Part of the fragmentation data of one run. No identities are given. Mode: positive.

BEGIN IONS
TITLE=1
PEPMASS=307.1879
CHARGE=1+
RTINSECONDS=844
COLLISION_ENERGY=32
307.1866 100
278.8501 5
247.1225 4
229.1120 4
222.8817 3
221.8797 2
220.8780 6
218.8682 3
206.8913 2
202.8735 2
191.0161 2
177.9206 2
141.9240 2
109.1009 2
84.9593 5
81.0702 2
80.9481 4
55.0537 2
END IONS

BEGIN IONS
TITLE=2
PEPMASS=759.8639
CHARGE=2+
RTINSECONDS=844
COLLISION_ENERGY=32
921.8204 4
920.8240 10
919.8456 3
918.8467 4
759.8586 7
757.8691 28
756.8619 4
743.8768 4
613.8969 5
612.8966 9
600.8926 7
599.8901 31
598.8912 100
597.8979 7
596.8976 18
585.9059 3
584.9072 11
556.8812 4
538.8734 5
453.9259 9
440.9176 9
439.9152 38
437.9210 6
435.9216 11
423.8888 4
405.8728 11
397.9059 9
380.7332 4
377.8802 5
331.8021 4
313.7933 4
307.8035 5
303.8059 4
302.7972 4
291.8032 9
276.9466 4
END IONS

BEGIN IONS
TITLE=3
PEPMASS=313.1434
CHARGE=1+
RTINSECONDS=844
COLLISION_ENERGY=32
300.0632 6
299.1295 4
299.0620 100
297.0412 4
296.9503 11
295.2260 7
283.0307 17
281.1177 6
281.0537 22
277.0998 6
265.0216 5
249.1872 5
237.1110 3
220.8821 6
202.8749 8
149.0246 25
121.1019 6
109.1021 5
95.0865 5
91.0545 42
84.9600 5
81.0709 5
80.9481 6
67.0544 4
END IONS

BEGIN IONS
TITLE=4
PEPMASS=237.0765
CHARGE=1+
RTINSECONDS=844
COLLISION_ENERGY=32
225.0394 7
224.9598 16
224.0647 100
208.0703 21
205.9895 24
197.9287 19
195.9121 14
193.9803 7
180.9239 12
179.9648 8
149.0599 12
99.0800 31
84.9596 15
74.0465 8
73.0468 9
END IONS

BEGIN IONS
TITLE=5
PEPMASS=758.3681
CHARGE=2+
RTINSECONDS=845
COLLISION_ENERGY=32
918.8423 12
917.8318 14
916.8578 23
772.8566 6
771.8712 15
755.8669 10
753.8689 6
743.8934 8
613.8994 7
612.9004 27
600.8892 8
599.8957 26
598.8907 100
597.8988 7
596.8989 40
595.9022 7
594.8975 15
584.9144 15
556.8902 7
538.8644 8
453.9225 16
440.9141 7
439.9153 32
437.9225 15
435.9248 14
423.8833 6
405.8784 13
397.9032 6
380.7388 6
374.7295 8
307.8021 9
303.8062 7
292.8067 6
291.8041 7
274.8086 6
273.7948 6
END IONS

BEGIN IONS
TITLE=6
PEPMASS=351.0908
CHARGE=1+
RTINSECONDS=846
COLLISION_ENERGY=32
351.0902 100
340.9564 5
322.9563 47
304.9430 33
279.1544 6
274.9814 12
272.9843 5
258.8615 8
230.8681 4
220.8833 33
219.8741 4
218.8683 34
216.8880 4
203.8778 6
202.9123 5
202.8742 27
201.8665 5
139.0151 7
85.0282 3
84.9596 5
84.9373 4
END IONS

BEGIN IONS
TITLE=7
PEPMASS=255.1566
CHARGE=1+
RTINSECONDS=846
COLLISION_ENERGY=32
241.0059 46
240.9391 10
231.0231 14
227.0320 8
226.9843 28
225.0451 6
223.0477 4
222.9945 57
214.9708 5
213.0096 54
208.9784 48
203.9388 9
196.9579 16
196.9207 8
195.0004 27
191.0867 5
190.9687 16
186.9354 10
185.9278 5
183.9138 5
183.0016 11
182.9424 5
176.9899 8
168.9255 10
166.9460 8
164.9880 25
146.9795 13
139.0730 22
125.0264 5
109.1017 4
102.9705 6
95.0854 4
84.9597 100
81.0696 4
80.9482 11
69.0697 4
END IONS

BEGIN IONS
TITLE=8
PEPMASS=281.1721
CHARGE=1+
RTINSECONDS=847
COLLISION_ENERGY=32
281.1696 100
238.8908 3
234.9145 2
226.8924 3
208.8826 6
202.8947 3
180.8878 5
165.0888 6
165.0557 3
109.8481 2
95.0849 3
84.9595 4
84.9371 3
81.0685 2
57.0698 3
END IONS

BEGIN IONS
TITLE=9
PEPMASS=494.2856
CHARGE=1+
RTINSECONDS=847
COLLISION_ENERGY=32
494.2852 100
476.2759 2
142.1700 1
80.9486 1
54.9235 1
54.9169 3
END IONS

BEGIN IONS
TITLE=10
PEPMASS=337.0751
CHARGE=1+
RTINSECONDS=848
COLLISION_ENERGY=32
322.9302 6
308.9705 11
308.8978 7
305.1336 11
290.9628 12
258.8636 7
220.8853 18
219.8749 6
218.8678 36
209.1135 6
208.8835 10
202.8729 16
195.0995 100
190.8718 6
END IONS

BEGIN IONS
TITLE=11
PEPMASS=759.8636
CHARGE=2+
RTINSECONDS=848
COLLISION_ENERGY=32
921.8156 6
920.8446 10
918.8373 5
759.8689 8
757.8598 30
756.8654 5
743.8770 5
613.8947 4
612.8984 10
600.8926 9
599.8922 32
598.8911 100
597.8923 9
596.9011 16
584.9063 11
538.8711 4
536.8606 5
453.9256 12
440.9149 9
439.9160 41
437.9176 7
435.9137 11
423.8883 6
405.8759 10
397.9074 9
380.7383 5
377.8777 5
331.8004 5
313.7987 4
309.8142 5
307.8027 4
303.8060 6
291.8060 8
276.9458 5
273.7960 5
208.8830 5
END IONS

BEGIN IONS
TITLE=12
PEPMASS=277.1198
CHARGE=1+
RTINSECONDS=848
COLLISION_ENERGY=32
277.1158 8
263.0961 5
262.9324 5
248.9309 7
248.8519 5
236.8790 7
235.1696 100
233.0704 4
230.9178 8
226.8950 4
225.8860 4
224.8791 4
219.1365 4
218.8688 8
209.8895 5
208.8839 33
207.8748 6
206.8682 10
191.8797 9
190.8732 11
179.1074 15
121.1007 4
107.0863 4
95.0854 4
95.0489 3
93.0693 3
90.9473 5
84.9595 14
84.9377 7
81.0696 3
80.9474 4
73.0722 3
72.9374 16
57.0702 9
55.9349 4
END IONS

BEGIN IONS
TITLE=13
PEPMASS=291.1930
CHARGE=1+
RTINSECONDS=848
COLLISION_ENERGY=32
291.1963 100
276.9488 3
263.8312 2
263.0942 2
262.8280 2
259.1167 2
249.1843 6
245.0872 2
234.9035 1
220.8850 5
219.8732 3
218.8683 11
208.8841 3
203.8843 1
202.8745 3
201.8687 1
176.0819 3
118.9438 1
84.9597 1
84.9383 2
81.0700 1
72.9369 2
67.9363 1
END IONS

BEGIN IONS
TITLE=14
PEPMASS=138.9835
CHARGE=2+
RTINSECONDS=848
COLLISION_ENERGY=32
232.2594 100
213.4694 85
202.9512 84
170.7503 94
165.1346 82
161.0082 95
158.8664 83
156.0066 88
142.0093 88
129.8020 81
119.4680 100
118.6991 68
111.6094 83
109.9071 95
106.5995 95
103.4349 73
88.7726 76
86.6265 73
83.5496 73
79.7332 88
77.8338 88
76.2984 89
74.4389 80
72.7830 82
68.1124 75
67.9983 84
66.6262 85
60.7845 80
57.7460 69
57.0662 66
56.6704 80
55.4039 85
55.3692 61
54.7505 77
50.6480 84
50.5497 87
END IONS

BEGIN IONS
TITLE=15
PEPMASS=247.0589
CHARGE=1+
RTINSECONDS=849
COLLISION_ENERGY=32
233.0433 100
232.9283 19
231.0604 6
219.0798 7
219.0273 91
215.0912 12
215.0297 30
214.9612 10
214.9196 8
205.0087 10
204.9355 8
203.0317 41
201.0146 43
200.9491 11
189.0170 47
186.9958 10
185.0208 15
184.9124 9
182.9407 6
171.0061 43
158.9273 13
152.9969 9
135.1180 6
84.9596 25
END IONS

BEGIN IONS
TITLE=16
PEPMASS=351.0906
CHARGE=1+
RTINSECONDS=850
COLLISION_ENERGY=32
351.0902 100
340.9599 4
336.9304 5
322.9559 44
319.2245 4
304.9414 36
281.0686 5
274.9768 9
272.9851 6
263.0553 10
258.8676 6
253.1072 4
234.9022 5
230.8691 7
220.8835 29
218.8682 33
203.8785 4
202.8735 33
201.8666 7
84.9593 8
END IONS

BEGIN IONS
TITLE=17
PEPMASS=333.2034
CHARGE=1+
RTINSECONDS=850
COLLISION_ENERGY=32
333.2039 100
301.1664 8
277.1031 7
248.1086 4
241.2736 4
220.8844 8
218.8682 14
218.0262 4
113.9452 4
84.9606 5
END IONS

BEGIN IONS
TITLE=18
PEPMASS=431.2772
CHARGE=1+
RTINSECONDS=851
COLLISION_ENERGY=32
431.2772 100
417.2325 1
80.9482 1
END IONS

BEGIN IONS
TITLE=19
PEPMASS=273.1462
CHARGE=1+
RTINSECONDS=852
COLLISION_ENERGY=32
258.9019 3
227.9753 2
220.8841 19
219.8751 7
218.8683 11
212.9719 4
203.8806 5
203.0688 6
202.8733 7
201.8654 5
185.0575 100
84.9595 3
81.0310 6
67.9350 6
51.9404 3
END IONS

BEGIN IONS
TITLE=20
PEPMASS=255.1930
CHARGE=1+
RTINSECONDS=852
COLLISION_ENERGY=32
255.1936 100
241.0053 6
240.9400 2
231.0203 1
226.9848 3
225.0434 1
222.9940 7
213.0100 6
208.9789 5
203.0211 1
196.9569 3
196.9193 1
194.9991 3
190.9686 2
189.0061 1
186.9365 1
185.9267 1
183.9123 1
183.0000 1
176.9907 1
174.9905 2
169.0519 1
168.9237 1
167.0381 1
166.9456 1
164.9888 3
157.0173 1
146.9786 1
145.0163 1
142.9996 1
139.0729 2
130.9999 1
121.1020 1
102.9697 1
84.9598 11
80.9479 1
END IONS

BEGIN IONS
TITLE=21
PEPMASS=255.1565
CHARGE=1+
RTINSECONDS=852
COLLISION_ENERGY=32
241.0053 41
240.9392 12
231.0229 9
227.0281 10
226.9817 23
222.9944 50
213.0093 43
208.9786 40
203.9378 7
196.9571 16
196.9191 7
194.9991 25
190.9688 11
186.9352 8
182.9999 8
176.9899 9
174.9905 8
168.9246 6
166.9457 7
164.9880 17
146.9789 10
139.0732 17
102.9707 6
84.9598 100
80.9476 11
END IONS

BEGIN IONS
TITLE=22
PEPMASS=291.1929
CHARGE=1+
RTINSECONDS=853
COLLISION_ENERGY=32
291.1972 100
276.9486 2
273.1777 2
273.1168 6
262.8303 3
259.1180 3
249.1860 8
220.8878 5
219.8776 3
218.8675 13
208.8863 3
202.8749 2
191.8848 2
190.8741 2
176.0822 3
131.9543 1
102.9493 2
84.9598 2
END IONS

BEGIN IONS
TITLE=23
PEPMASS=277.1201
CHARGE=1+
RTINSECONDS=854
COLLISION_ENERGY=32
262.9348 5
259.2071 4
252.8677 4
248.9303 5
248.8542 9
236.8796 9
235.2234 5
235.1696 100
233.0686 6
230.9188 7
224.8785 8
220.8868 3
218.8692 6
208.8833 31
206.8699 6
191.8808 7
190.8736 11
179.1068 13
161.0939 4
135.1169 4
121.1021 5
119.0860 3
107.0869 3
102.9485 4
95.0865 3
90.9486 4
84.9597 16
84.9378 6
80.9480 4
72.9373 15
69.0703 4
57.0700 8
56.9656 4
55.9350 4
END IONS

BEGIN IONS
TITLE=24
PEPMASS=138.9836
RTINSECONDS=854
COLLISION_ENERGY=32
113.9575 96
107.3661 100
101.3472 87
67.1249 82
60.2736 96
END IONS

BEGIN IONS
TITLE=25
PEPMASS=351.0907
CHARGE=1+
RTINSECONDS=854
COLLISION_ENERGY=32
351.0910 100
322.9555 34
319.1971 3
304.9400 24
274.9806 7
272.9810 4
234.8982 5
230.8697 5
220.8840 24
219.8759 4
218.8678 26
216.8912 4
203.8831 5
202.8734 26
201.8658 4
143.9508 4
124.0737 3
102.9474 3
80.9477 4
67.9355 4
51.9399 3
END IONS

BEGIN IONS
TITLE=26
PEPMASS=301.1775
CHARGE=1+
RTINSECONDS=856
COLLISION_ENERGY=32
287.0444 26
283.2462 21
283.1181 16
272.8578 32
269.0301 38
255.1167 34
254.8454 38
253.8645 19
218.8699 19
212.1373 18
197.8489 15
193.0550 63
192.9701 16
175.0452 100
173.0497 75
155.0392 47
147.1185 15
109.1019 19
84.9599 23
81.0698 16
END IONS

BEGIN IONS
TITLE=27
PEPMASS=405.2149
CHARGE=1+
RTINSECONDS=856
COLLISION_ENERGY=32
405.2200 19
391.1987 69
389.1799 31
373.1891 100
371.1723 34
355.1854 5
301.0988 6
262.0363 14
247.0471 5
230.0469 11
201.0425 13
189.0062 15
187.0284 6
174.9921 13
173.0115 9
170.9946 10
169.0520 6
167.0348 4
158.9963 11
147.9052 5
141.9946 5
80.9469 4
71.9882 4
END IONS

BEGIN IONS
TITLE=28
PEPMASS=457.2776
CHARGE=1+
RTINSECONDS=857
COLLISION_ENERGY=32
457.2778 100
453.2747 4
425.2728 3
80.9487 3
END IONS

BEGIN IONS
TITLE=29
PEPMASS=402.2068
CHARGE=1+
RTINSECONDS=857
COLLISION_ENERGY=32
388.2014 10
370.1921 13
352.1795 10
283.3318 6
283.2633 100
90.0428 3
80.9480 3
55.9344 3
END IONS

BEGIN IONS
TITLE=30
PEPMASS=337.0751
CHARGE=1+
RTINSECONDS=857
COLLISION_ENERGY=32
337.0764 100
322.9159 7
308.9795 11
308.8943 5
304.9442 3
290.9587 10
272.9540 3
258.8660 6
242.9060 4
236.8782 2
234.8991 4
230.8680 4
220.8846 12
218.8674 23
216.8900 3
208.8837 7
202.8729 14
201.8657 3
195.0992 8
190.8719 6
181.0833 5
84.9600 4
80.9682 2
80.9475 3
70.0581 2
END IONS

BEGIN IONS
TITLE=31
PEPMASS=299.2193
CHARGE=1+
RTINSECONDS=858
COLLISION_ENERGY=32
299.2194 100
255.8611 1
END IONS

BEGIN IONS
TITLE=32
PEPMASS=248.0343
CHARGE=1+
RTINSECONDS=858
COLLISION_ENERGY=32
237.1443 29
233.9537 47
220.9055 68
220.0240 31
216.0166 100
215.9395 77
202.8955 49
192.9139 30
188.0234 75
185.9971 56
175.9782 34
174.9032 37
159.0657 94
146.9746 40
135.1164 39
107.9509 38
102.9481 77
100.9368 30
99.0801 78
90.9475 74
89.9396 57
88.0888 25
80.9475 34
72.9365 33
END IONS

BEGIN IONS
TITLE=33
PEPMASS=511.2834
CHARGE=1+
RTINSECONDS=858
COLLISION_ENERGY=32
142.9643 4
142.9387 100
80.9479 3
END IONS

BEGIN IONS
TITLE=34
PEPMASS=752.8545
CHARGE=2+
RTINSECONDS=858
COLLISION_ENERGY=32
814.7711 14
757.8626 16
740.6890 14
612.8511 15
599.8939 43
598.8888 100
584.8936 17
453.9264 16
439.9157 76
437.9203 17
405.8783 16
281.2793 10
166.7699 11
145.0539 10
142.6371 11
END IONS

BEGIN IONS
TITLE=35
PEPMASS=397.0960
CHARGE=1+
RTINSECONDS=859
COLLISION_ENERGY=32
397.0953 28
313.0401 4
311.0810 4
297.0647 48
293.0689 5
279.0542 51
271.0844 5
267.0898 3
261.0476 3
253.0747 39
235.0644 25
217.0534 3
197.0132 2
179.0014 5
165.0218 3
160.9918 3
149.0486 5
131.0380 11
129.0224 2
91.0543 100
56.9653 2
END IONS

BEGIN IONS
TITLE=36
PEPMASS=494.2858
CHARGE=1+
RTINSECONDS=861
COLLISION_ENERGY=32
494.2852 100
91.0538 3
80.9475 4
61.9685 3
54.9231 3
54.9176 4
END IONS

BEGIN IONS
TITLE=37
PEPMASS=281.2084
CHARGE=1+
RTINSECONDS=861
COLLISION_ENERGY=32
226.8909 80
225.8865 58
208.8830 100
180.8885 76
165.0916 90
147.1177 41
123.1169 46
109.1019 78
99.0448 44
95.0863 67
84.9604 88
81.0697 63
80.9484 47
71.0863 42
57.0703 55
49.9994 38
END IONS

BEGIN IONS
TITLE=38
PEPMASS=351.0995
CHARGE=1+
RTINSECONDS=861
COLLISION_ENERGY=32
340.9674 15
336.9404 13
322.9584 100
319.1530 22
307.2274 13
304.9408 75
286.9323 12
274.9821 11
258.8620 10
220.8843 89
219.8739 13
218.8691 97
203.8770 14
202.8732 67
201.8672 23
119.8851 8
91.0542 17
80.9482 15
51.9401 10
END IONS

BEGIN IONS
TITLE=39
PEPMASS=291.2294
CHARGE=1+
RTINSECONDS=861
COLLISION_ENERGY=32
276.9458 18
263.8287 17
262.8285 13
259.1150 25
249.1853 51
220.8863 43
219.8747 30
218.8664 100
216.8833 13
208.8846 30
202.8740 21
176.0815 27
131.9515 13
102.9491 16
84.9603 16
84.9377 13
81.0716 13
80.9485 13
72.9372 13
51.9405 13
END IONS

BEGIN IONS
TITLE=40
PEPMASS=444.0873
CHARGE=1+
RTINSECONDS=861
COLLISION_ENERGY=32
302.7733 17
278.0243 34
239.9708 13
221.9619 53
198.9532 11
165.9702 14
105.0333 29
91.0542 100
80.9481 16
55.9347 19
END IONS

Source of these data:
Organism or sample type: Homo sapiens
Mass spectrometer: Thermo Q Exactive HF-X Orbitrap
Study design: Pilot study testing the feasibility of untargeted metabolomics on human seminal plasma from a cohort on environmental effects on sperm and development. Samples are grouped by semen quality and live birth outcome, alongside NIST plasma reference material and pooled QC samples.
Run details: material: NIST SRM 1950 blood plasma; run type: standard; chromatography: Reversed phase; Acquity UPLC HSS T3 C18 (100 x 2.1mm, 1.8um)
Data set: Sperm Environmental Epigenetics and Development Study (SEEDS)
